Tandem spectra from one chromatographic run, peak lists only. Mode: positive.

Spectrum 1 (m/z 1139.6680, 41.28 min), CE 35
1010.590=4
1053.514=3
1081.540=100
1082.512=3
1111.604=3
1121.583=36

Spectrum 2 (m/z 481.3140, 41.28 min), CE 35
266.193=3
340.310=71
419.356=2
420.185=8
463.160=100

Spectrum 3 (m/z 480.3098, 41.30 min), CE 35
308.350=3
339.336=98
419.172=7
462.088=100

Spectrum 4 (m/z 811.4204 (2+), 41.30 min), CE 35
666.172=12
680.225=47
680.966=14
722.900=14
736.792=100
737.401=29
788.507=22
1066.458=8
1164.511=7
1165.539=16

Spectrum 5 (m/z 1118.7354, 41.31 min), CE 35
429.333=10
448.330=25
573.552=17
609.298=100
610.408=73
716.354=8
794.576=15
809.612=7
956.354=33
1001.922=17

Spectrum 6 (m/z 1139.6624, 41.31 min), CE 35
1010.536=4
1053.550=4
1081.566=100
1082.575=3
1111.635=3
1121.626=37

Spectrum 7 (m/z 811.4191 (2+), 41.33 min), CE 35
666.524=15
679.797=13
680.492=65
722.951=15
736.788=100
737.480=31
788.493=22
793.676=11
1066.476=10
1165.509=18

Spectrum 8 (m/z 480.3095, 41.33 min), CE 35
265.186=2
339.299=99
419.112=8
462.090=100

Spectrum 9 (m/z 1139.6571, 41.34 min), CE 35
1010.422=4
1053.656=2
1081.536=100
1082.630=4
1111.643=3
1121.547=41

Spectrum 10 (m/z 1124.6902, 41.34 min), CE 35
864.456=2
994.595=4
995.631=7
1038.596=4
1065.595=48
1066.593=100
1067.637=3
1096.641=4
1105.556=11
1106.589=25

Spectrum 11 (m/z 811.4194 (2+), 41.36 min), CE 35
680.263=38
680.951=14
722.967=13
736.938=100
788.259=12
788.983=8
793.530=10
1164.661=10
1165.525=14
1222.604=8

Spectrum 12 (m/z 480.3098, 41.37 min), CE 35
339.407=96
352.205=2
419.145=8
462.129=100

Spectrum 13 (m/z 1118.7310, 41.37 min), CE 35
416.239=23
430.469=15
437.073=18
609.383=33
610.414=100
682.274=17
808.278=36
956.580=21
1099.969=15
1100.575=45

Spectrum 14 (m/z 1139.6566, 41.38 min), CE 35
1010.574=4
1053.622=3
1081.552=100
1082.501=3
1111.592=2
1121.571=39

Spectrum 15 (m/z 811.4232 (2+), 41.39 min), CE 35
666.386=16
680.317=46
722.977=13
736.960=100
788.341=14
793.663=7
1066.411=7
1165.492=18
1166.481=6
1222.408=7

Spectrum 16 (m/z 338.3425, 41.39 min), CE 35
135.144=5
149.146=5
163.166=5
212.242=5
226.255=6
240.187=8
254.289=7
268.290=7
303.329=70
321.327=100

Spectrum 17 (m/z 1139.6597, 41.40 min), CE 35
1010.488=4
1053.597=3
1081.598=100
1082.619=3
1111.517=3
1121.586=38

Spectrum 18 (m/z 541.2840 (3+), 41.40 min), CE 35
482.071=2
491.524=13
497.633=3
509.865=10
525.231=3
525.900=4
582.873=4
679.927=5
736.549=100
737.409=6

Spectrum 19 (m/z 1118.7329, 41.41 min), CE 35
430.453=21
609.268=54
610.339=100
700.448=14
742.216=13
829.624=13
858.423=34
881.656=22
956.500=57
1100.608=55

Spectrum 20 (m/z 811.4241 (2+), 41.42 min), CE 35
666.168=8
680.210=40
681.021=17
722.856=11
736.947=100
788.271=13
789.147=9
794.088=7
1165.520=15
1222.610=7

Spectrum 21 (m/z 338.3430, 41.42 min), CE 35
125.074=4
135.104=5
149.068=7
177.227=6
184.208=4
198.217=7
212.234=6
268.256=7
282.271=5
321.259=100

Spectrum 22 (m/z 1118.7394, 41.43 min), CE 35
531.460=5
609.203=100
610.538=20
666.210=7
791.392=11
802.664=4
825.442=14
956.497=32
988.764=8
1100.706=8

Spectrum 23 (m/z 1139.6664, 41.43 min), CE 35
1010.509=4
1053.515=3
1081.524=100
1082.596=4
1111.709=4
1121.566=43

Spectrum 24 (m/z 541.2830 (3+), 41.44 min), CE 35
482.106=2
491.332=14
497.851=4
509.729=11
525.736=5
582.821=2
679.857=4
736.492=100
737.421=3

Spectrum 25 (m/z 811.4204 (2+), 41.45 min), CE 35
666.396=15
679.912=12
680.524=38
723.020=12
736.943=100
788.297=14
1066.459=7
1164.508=8
1165.486=18
1222.503=8

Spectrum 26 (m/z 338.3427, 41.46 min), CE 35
149.196=6
163.132=5
198.143=4
205.217=3
212.141=5
226.225=6
254.315=9
268.249=6
303.370=65
321.259=100

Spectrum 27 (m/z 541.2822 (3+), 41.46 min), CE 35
491.364=11
509.720=9
525.603=5
582.853=2
679.777=3
680.446=3
736.582=100

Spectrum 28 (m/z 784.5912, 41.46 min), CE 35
387.471=25
504.448=26
522.328=25
601.578=24
643.380=100
671.426=31
748.218=20
756.546=82
766.340=34
767.307=21

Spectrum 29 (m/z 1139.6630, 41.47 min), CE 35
1010.526=4
1053.521=3
1081.527=100
1082.568=4
1121.558=37

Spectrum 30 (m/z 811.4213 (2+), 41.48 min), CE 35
666.559=9
680.013=14
680.637=39
722.774=9
728.173=7
736.939=100
788.482=19
793.616=9
1164.614=7
1165.572=13

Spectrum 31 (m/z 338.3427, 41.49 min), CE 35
135.090=5
149.191=6
163.138=5
191.210=5
198.182=6
226.273=5
240.236=5
282.277=5
303.337=68
321.254=100

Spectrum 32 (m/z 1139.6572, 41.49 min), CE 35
1010.586=4
1053.582=3
1081.546=100
1082.548=2
1111.465=3
1121.570=39

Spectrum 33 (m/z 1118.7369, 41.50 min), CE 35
379.307=16
429.132=15
517.180=14
609.166=29
610.470=37
826.368=19
827.124=24
936.409=19
956.302=100
1057.332=15

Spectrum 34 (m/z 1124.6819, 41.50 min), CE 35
864.532=2
994.679=4
995.648=5
1038.654=4
1065.587=40
1066.574=100
1067.649=2
1096.710=4
1105.761=11
1106.640=23

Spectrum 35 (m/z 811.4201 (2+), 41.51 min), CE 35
666.536=10
679.896=9
680.673=38
723.010=11
736.904=100
788.321=10
788.970=6
793.564=7
1164.525=7
1165.506=12

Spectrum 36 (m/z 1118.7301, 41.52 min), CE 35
429.401=27
608.889=28
722.791=21
795.392=21
823.385=13
827.246=25
919.476=15
938.549=17
956.279=100
1060.326=15

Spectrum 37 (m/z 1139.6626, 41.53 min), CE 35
1010.662=4
1053.517=3
1081.551=100
1082.582=5
1111.623=3
1121.584=40

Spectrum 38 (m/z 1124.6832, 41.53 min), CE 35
994.564=8
995.574=7
1037.609=4
1038.710=4
1065.630=100
1066.600=95
1095.558=3
1096.563=4
1105.624=24
1106.597=25

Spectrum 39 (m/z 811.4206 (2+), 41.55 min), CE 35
666.284=9
680.259=38
680.999=13
722.992=15
736.937=100
788.296=13
788.955=8
1066.515=9
1164.682=7
1165.549=15

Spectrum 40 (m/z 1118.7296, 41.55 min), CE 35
609.548=23
610.170=100
673.234=16
776.314=36
826.978=23
875.257=19
955.518=21
956.374=96
959.403=36
989.571=14

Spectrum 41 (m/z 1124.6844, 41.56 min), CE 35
864.472=3
994.811=3
995.628=10
1038.619=5
1066.069=62
1066.688=100
1067.613=4
1096.552=6
1105.740=5
1106.642=34

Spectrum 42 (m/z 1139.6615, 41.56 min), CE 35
1010.436=4
1053.595=2
1081.523=100
1082.622=2
1111.584=3
1121.596=38

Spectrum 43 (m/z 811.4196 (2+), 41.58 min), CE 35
666.191=16
680.212=49
681.063=16
722.780=16
736.786=100
737.463=28
788.467=21
793.976=10
1164.620=9
1165.583=15

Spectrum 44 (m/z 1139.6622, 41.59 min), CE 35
1010.573=4
1053.553=4
1081.578=100
1082.486=3
1111.522=4
1121.587=42

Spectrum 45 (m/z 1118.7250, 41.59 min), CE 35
449.412=15
609.236=23
610.389=100
708.371=21
794.357=17
808.629=42
955.404=42
956.294=20
989.123=43
1074.480=32

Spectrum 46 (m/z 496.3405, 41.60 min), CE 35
184.059=100
478.370=46
479.132=2

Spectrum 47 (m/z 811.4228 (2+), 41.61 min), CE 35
666.166=8
680.223=39
681.008=12
722.846=13
736.986=100
788.545=19
1066.513=6
1164.578=7
1165.458=14
1222.705=6

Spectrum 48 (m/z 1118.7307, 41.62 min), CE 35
609.286=100
610.392=53
664.167=82
810.969=51
827.472=42
954.202=30
956.425=78
989.567=39
1057.484=37
1064.397=66

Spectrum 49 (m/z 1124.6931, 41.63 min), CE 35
994.742=4
995.607=6
1037.705=2
1038.603=4
1065.649=38
1066.623=100
1067.593=4
1096.652=3
1105.755=11
1106.647=23

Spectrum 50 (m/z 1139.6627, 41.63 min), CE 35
1010.553=4
1053.570=3
1081.553=100
1082.675=3
1111.605=3
1121.573=39

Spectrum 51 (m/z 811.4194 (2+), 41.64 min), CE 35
666.184=13
680.270=48
680.980=18
722.782=12
736.465=29
737.182=100
788.483=21
793.599=10
1165.537=18
1222.477=8

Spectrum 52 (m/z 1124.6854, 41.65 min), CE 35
864.564=3
994.648=2
995.584=7
1038.706=4
1065.763=33
1066.652=100
1067.653=3
1096.727=3
1106.082=11
1106.705=22

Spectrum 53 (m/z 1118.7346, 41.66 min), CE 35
609.332=34
610.390=100
791.783=51
881.691=29
899.694=78
920.268=47
954.741=60
955.496=65
1043.226=29
1072.815=39

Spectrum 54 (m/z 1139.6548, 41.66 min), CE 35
1010.561=4
1053.609=3
1081.588=100
1082.545=2
1111.574=3
1121.557=36

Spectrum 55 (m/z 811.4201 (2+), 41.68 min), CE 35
666.247=15
680.373=69
736.548=34
737.193=100
788.265=17
788.902=10
793.698=11
1164.549=10
1165.527=18
1222.539=9

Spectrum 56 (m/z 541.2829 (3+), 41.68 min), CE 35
491.340=13
497.703=3
509.682=9
525.663=6
582.922=3
679.996=4
736.525=100
737.408=2

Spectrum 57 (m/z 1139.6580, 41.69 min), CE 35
1010.509=4
1053.645=3
1081.572=100
1082.535=3
1111.650=3
1121.599=39

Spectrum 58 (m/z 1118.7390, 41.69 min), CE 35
546.501=13
610.460=62
760.343=19
791.481=34
795.356=48
803.112=15
862.175=46
956.315=100
960.398=17
972.508=15

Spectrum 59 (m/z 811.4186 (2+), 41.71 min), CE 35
666.497=16
679.907=20
680.573=47
722.733=12
736.786=100
737.449=30
788.634=27
793.649=12
1164.600=9
1165.571=19

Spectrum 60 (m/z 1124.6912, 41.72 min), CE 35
994.665=2
995.618=7
1038.575=5
1065.839=24
1066.666=100
1067.595=4
1096.620=5
1105.887=4
1106.669=29

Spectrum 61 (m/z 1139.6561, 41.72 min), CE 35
1010.534=5
1053.580=3
1081.551=100
1111.566=3
1121.566=40

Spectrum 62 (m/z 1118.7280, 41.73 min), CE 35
610.103=100
640.063=65
648.582=27
774.307=44
809.096=75
809.793=26
865.451=43
956.670=44
1043.420=27
1064.679=36

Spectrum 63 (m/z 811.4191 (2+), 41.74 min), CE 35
666.207=10
680.420=47
722.965=14
736.942=100
788.332=11
789.008=7
793.636=9
1066.441=7
1164.535=7
1165.515=15

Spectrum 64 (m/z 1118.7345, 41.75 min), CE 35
429.293=27
648.273=24
808.441=23
809.665=89
920.598=25
937.428=24
956.304=100
1074.524=23
1099.864=36
1100.729=33

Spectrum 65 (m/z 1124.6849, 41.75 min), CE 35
994.523=2
995.535=6
1038.629=4
1065.757=37
1066.647=100
1067.661=3
1096.663=4
1105.848=8
1106.634=24

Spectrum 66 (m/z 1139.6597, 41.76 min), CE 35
1010.512=4
1053.596=3
1081.511=100
1082.609=2
1111.571=3
1121.574=37

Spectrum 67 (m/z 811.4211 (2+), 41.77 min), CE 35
666.252=16
680.237=50
681.005=18
722.951=21
736.786=100
737.494=42
788.491=21
1164.486=9
1165.522=21
1222.527=11

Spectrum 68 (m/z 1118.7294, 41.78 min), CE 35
366.149=34
377.068=48
609.107=41
664.383=60
667.054=65
693.414=35
809.239=33
850.289=34
956.304=100
956.908=53

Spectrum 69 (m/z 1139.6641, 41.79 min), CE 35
1010.543=4
1053.520=3
1081.574=100
1082.560=4
1111.614=4
1121.592=39

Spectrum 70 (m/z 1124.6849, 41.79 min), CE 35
864.537=2
994.649=3
995.558=7
1038.613=4
1065.729=44
1066.637=100
1067.655=2
1096.670=3
1105.742=10
1106.659=27

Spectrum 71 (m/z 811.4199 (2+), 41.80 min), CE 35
666.485=14
680.390=56
722.828=17
736.429=26
737.186=100
788.507=22
793.639=10
1164.680=9
1165.540=18
1222.540=9

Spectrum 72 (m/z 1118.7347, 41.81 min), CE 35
436.182=17
609.319=9
610.026=22
648.495=19
738.497=26
763.467=17
809.839=44
956.322=100
989.436=50
1101.030=54

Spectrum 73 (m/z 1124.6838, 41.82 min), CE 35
994.594=7
995.612=6
1037.649=4
1038.655=4
1065.634=100
1066.639=91
1095.600=4
1096.693=4
1105.634=23
1106.609=24

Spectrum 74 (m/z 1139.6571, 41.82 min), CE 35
1010.544=4
1053.485=3
1081.538=100
1082.711=2
1111.589=2
1121.606=40

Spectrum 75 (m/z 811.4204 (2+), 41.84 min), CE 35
666.245=12
680.268=45
681.018=17
722.990=14
736.940=100
788.351=15
794.120=9
1066.474=7
1164.462=7
1165.508=18

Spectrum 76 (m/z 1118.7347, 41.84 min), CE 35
610.345=100
613.369=19
724.445=30
795.474=32
827.045=21
829.965=35
835.201=18
956.567=30
1043.737=32
1100.349=23

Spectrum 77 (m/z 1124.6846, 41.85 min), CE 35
994.591=7
995.601=7
1037.593=3
1038.597=4
1065.575=77
1066.591=100
1095.666=3
1096.741=3
1105.619=18
1106.578=25

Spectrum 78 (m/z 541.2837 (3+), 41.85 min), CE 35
491.377=13
497.938=3
509.750=10
525.648=5
680.078=6
736.534=100

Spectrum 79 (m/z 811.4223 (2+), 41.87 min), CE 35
666.527=18
680.259=52
681.006=20
722.831=12
736.770=100
737.620=32
788.477=26
793.633=12
1165.523=19
1222.602=11

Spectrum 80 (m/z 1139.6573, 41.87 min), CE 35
1010.606=4
1053.431=3
1081.592=100
1111.633=3
1121.567=37

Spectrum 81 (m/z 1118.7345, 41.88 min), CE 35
416.231=97
465.492=28
532.559=17
576.868=53
579.494=28
809.493=34
939.275=100

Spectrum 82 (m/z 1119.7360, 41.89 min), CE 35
511.468=21
569.237=22
610.587=34
634.768=100
635.638=17
794.408=62
847.931=22
945.414=43
957.520=77
1083.960=47

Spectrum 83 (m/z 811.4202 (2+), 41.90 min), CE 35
666.279=8
679.778=9
680.449=38
722.766=8
736.914=100
788.512=19
1066.527=6
1164.581=7
1165.488=15
1222.512=7

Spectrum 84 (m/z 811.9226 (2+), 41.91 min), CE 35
680.047=12
680.759=43
681.471=10
723.452=13
736.682=33
737.428=100
788.990=27
794.487=9
1165.636=13
1166.521=13

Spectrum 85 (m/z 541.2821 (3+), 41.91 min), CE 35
482.046=3
491.419=25
497.805=6
509.671=11
525.682=8
582.574=2
626.274=3
680.030=8
736.304=100
736.906=74

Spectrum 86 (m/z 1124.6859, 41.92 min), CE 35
864.556=2
994.630=5
995.656=7
1038.655=4
1065.638=65
1066.596=100
1095.575=2
1096.570=4
1105.635=14
1106.625=26

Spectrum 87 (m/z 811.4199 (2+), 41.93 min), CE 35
666.292=10
680.251=55
680.965=19
722.809=14
728.082=10
736.796=100
737.486=35
788.298=16
1164.679=10
1165.522=20

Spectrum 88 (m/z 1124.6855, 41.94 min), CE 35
994.526=4
995.591=7
1037.647=2
1038.587=3
1065.572=50
1066.562=100
1067.482=2
1096.678=4
1105.761=14
1106.633=24

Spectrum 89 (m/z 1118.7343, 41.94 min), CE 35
362.155=27
483.212=42
485.507=17
610.611=39
624.331=23
855.900=100
938.472=36
996.007=19
1032.174=19
1059.445=20

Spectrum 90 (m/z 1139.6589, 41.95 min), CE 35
1010.451=4
1053.736=3
1081.551=100
1082.553=2
1111.652=3
1121.575=39

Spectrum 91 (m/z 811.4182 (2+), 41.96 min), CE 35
666.190=17
680.400=72
722.890=18
736.789=100
737.510=38
788.409=20
789.151=9
793.767=11
1164.470=10
1165.503=23

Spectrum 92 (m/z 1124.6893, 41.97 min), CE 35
864.471=3
899.572=2
995.606=9
1037.995=2
1038.728=3
1066.106=50
1066.707=100
1067.664=4
1096.614=4
1106.573=37

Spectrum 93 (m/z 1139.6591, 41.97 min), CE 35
1010.561=4
1053.587=3
1081.542=100
1082.537=3
1111.605=3
1121.554=40

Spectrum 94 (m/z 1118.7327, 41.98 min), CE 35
367.184=46
444.447=78
648.688=70
795.660=45
874.942=97
876.979=100
956.712=58
1031.620=52
1074.982=68
1099.959=81

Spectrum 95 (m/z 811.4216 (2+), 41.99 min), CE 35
666.154=13
680.227=46
680.969=16
722.837=15
736.798=100
737.456=29
788.522=22
1164.491=7
1165.558=19
1222.529=7

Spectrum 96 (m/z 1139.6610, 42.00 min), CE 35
1010.411=5
1053.514=3
1081.555=100
1082.606=3
1111.535=3
1121.571=40

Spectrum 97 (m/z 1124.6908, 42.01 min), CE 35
995.704=6
1038.694=4
1066.481=100
1067.528=4
1096.635=3
1106.593=26

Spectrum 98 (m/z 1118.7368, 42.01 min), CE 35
610.401=45
666.267=51
667.590=28
729.567=9
776.505=16
799.904=18
912.306=90
931.383=78
956.591=16
1100.394=100

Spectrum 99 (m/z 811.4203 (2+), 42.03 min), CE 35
666.602=11
680.383=40
723.129=11
736.929=100
737.897=5
788.505=21
793.655=7
1164.420=6
1165.542=14
1222.505=5

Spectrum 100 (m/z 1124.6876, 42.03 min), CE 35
994.573=3
995.592=7
1038.624=3
1065.644=33
1066.633=100
1067.611=2
1096.689=3
1105.672=8
1106.644=26

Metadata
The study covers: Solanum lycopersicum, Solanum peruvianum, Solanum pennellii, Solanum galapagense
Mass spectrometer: LTQ-FT (Thermo Fisher Scientific)
Run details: tissue: fruit; organism: Solanum pimpinellifolium; cultivar: LA1589
Project: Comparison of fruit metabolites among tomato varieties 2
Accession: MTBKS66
